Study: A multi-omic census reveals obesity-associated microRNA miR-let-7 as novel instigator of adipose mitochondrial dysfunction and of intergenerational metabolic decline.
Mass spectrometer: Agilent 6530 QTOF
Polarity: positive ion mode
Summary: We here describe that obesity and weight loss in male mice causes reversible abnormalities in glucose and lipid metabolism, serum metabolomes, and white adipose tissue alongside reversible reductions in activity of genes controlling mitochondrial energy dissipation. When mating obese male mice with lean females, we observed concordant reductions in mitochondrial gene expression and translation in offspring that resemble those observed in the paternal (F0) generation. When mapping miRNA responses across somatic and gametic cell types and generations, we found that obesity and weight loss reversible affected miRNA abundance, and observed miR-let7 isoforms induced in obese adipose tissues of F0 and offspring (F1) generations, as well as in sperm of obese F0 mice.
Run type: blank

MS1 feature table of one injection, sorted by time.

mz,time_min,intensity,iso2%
659.240,4.97,2.9e3,-
501.219,4.97,1.1e3,-
521.154,4.98,2.2e3,-
387.119,4.98,1.8e3,-
799.178,4.98,2.2e3,-
440.113,4.98,2.0e3,-
783.207,4.98,1.4e3,-
609.220,4.98,8.3e2,-
465.109,4.99,3.2e3,-
210.057,4.99,2.7e3,-
851.219,4.99,2.6e3,-
209.062,4.99,2.2e3,-
105.044,4.99,1.0e3,-
210.113,4.99,7.6e2,-
842.204,4.99,3.3e3,-
604.197,4.99,2.9e3,-
745.258,4.99,2.8e3,-
508.204,4.99,2.0e3,-
884.205,4.99,1.9e3,-
103.055,4.99,1.1e3,-
224.539,4.99,1.1e3,-
301.103,4.99,9.8e2,-
831.229,4.99,9.2e2,-
187.036,4.99,9.1e2,-
841.207,5.00,2.4e3,-
98.985,5.00,2.4e3,-
572.256,5.00,1.8e3,-
257.081,5.00,1.7e3,-
213.051,5.00,1.7e3,-
838.205,5.00,1.6e3,-
337.163,5.00,1.6e3,-
595.243,5.00,1.2e3,-
436.113,5.00,7.7e2,-
490.069,5.00,2.8e3,-
448.070,5.00,2.0e3,-
419.299,5.00,1.8e3,-
147.080,5.00,1.8e3,-
838.196,5.00,1.4e3,-
466.088,5.00,9.5e2,-
457.067,5.00,8.6e2,-
